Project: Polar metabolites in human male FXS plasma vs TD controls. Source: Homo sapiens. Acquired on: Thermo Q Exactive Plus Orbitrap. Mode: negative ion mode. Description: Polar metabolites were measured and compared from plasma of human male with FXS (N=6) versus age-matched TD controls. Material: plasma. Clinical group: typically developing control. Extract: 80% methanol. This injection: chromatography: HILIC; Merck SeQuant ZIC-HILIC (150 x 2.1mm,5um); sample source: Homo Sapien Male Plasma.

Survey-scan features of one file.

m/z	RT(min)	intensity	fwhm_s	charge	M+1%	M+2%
174.022	1.96	1.7e5	6	-	-	-
479.338	1.96	8.3e5	13	1	27	-
507.370	1.96	7.4e5	14	1	30	-
310.839	1.96	7.3e5	8	-	-	-
241.072	1.96	4.7e5	9	-	-	-
239.165	1.96	4.5e5	13	-	-	-
221.154	1.96	4.3e5	17	-	-	-
308.840	1.96	4.1e5	7	-	-	-
409.296	1.96	3.9e5	13	-	-	-
453.359	1.96	3.6e5	11	1	24	-
328.162	1.96	3.2e5	10	2	43	-
420.321	1.96	2.5e5	11	-	-	-
353.234	1.96	2.4e5	8	-	-	-
266.889	1.96	1.9e5	7	-	-	-
531.370	1.96	1.8e5	17	-	-	-
239.060	1.96	1.7e5	16	-	-	-
369.301	1.96	1.6e5	13	-	-	-
465.323	1.96	1.5e5	16	-	-	-
367.286	1.96	1.5e5	11	-	-	-
264.891	1.96	1.5e5	6	-	-	-
549.380	1.96	1.4e5	10	-	-	-
345.280	1.96	1.3e5	9	-	-	-
195.138	1.98	5.6e5	17	-	-	-
205.159	1.98	4.9e5	16	-	-	-
407.281	1.98	4.7e5	12	-	-	-
312.837	1.98	3.5e5	10	-	-	-
371.190	1.98	3.3e5	9	-	-	-
389.270	1.98	2.7e5	11	-	-	-
393.302	1.98	2.6e5	12	1	33	-
280.622	1.98	2.5e5	8	-	-	-
551.396	1.98	2.4e5	16	-	-	-
377.270	1.98	2.1e5	14	-	-	-
451.307	1.98	1.8e5	20	-	-	-
227.038	1.98	1.7e5	7	-	-	-
405.265	1.98	1.6e5	14	-	-	-
223.028	1.98	1.6e5	16	-	-	-
441.359	1.98	1.5e5	17	-	-	-
352.086	1.98	1.4e5	7	-	-	-
505.354	1.98	3.3e5	16	-	-	-
607.459	1.98	3.0e5	14	-	-	-
436.315	1.98	2.4e5	16	-	-	-
319.264	1.98	1.6e5	11	-	-	-
239.085	1.98	1.4e5	8	-	-	-
432.320	1.98	1.4e5	10	-	-	-
244.138	1.98	1.4e5	7	-	-	-
395.317	1.98	1.2e5	11	-	-	-
503.339	1.98	9.2e4	7	-	-	-
365.270	2.00	8.3e5	10	1	26	-
182.130	2.00	7.0e5	11	2	27	-
269.140	2.00	4.3e5	9	-	-	-
383.154	2.00	4.3e5	8	1	21	-
392.289	2.00	3.1e5	11	-	-	-
197.154	2.00	2.8e5	10	-	-	-
477.322	2.00	2.7e5	18	1	35	-
245.067	2.00	2.6e5	8	-	-	-
239.075	2.00	2.3e5	11	-	-	-
433.296	2.00	2.1e5	16	-	-	-
413.201	2.01	8.2e5	9	1	25	-
243.033	2.01	7.0e5	7	-	-	-
363.255	2.01	2.6e5	13	-	-	-
510.254	2.01	2.2e5	9	-	-	-
453.323	2.03	6.5e5	11	-	-	-
213.022	2.03	6.3e5	9	-	-	-
256.101	2.03	5.0e5	7	-	-	-
187.133	2.03	4.8e5	10	-	-	-
415.322	2.03	2.0e5	11	-	-	-
184.062	2.03	1.7e5	7	-	-	-
135.030	2.03	1.4e5	6	-	-	-
253.683	2.03	1.2e5	6	-	-	-
337.239	2.03	2.0e5	20	-	-	-
543.390	2.03	9.3e4	7	-	-	-
309.207	2.03	8.0e4	7	-	-	-
171.138	2.05	7.3e5	11	-	-	-
179.071	2.05	5.1e5	9	-	-	-
313.120	2.05	4.0e5	10	1	22	-
183.138	2.05	3.7e5	10	-	-	-
761.547	2.05	3.3e5	14	1	42	-
226.157	2.05	2.7e5	13	-	-	-
164.046	2.05	1.7e5	7	-	-	-
108.055	2.05	1.7e5	7	-	-	-
185.154	2.05	1.7e5	9	-	-	-
429.301	2.06	5.9e5	9	1	26	-
616.472	2.06	4.0e5	17	1	38	-
614.456	2.06	3.2e5	14	1	39	-
599.321	2.06	1.5e5	11	-	-	-
497.349	2.06	1.4e5	18	-	-	-
642.488	2.06	1.2e5	20	-	-	-
763.562	2.08	4.3e5	21	1	43	-
157.086	2.08	4.3e5	11	-	-	-
193.123	2.08	3.5e5	11	-	-	-
341.270	2.08	2.4e5	11	-	-	-
253.145	2.08	2.1e5	11	-	-	-
351.254	2.08	2.1e5	15	-	-	-
211.133	2.08	2.0e5	11	-	-	-
213.149	2.08	1.8e5	14	-	-	-
353.270	2.08	1.7e5	16	-	-	-
454.326	2.08	1.6e5	13	-	-	-
170.130	2.08	1.4e5	9	-	-	-
225.149	2.08	9.0e4	7	-	-	-
525.282	2.08	5.2e5	11	-	-	-
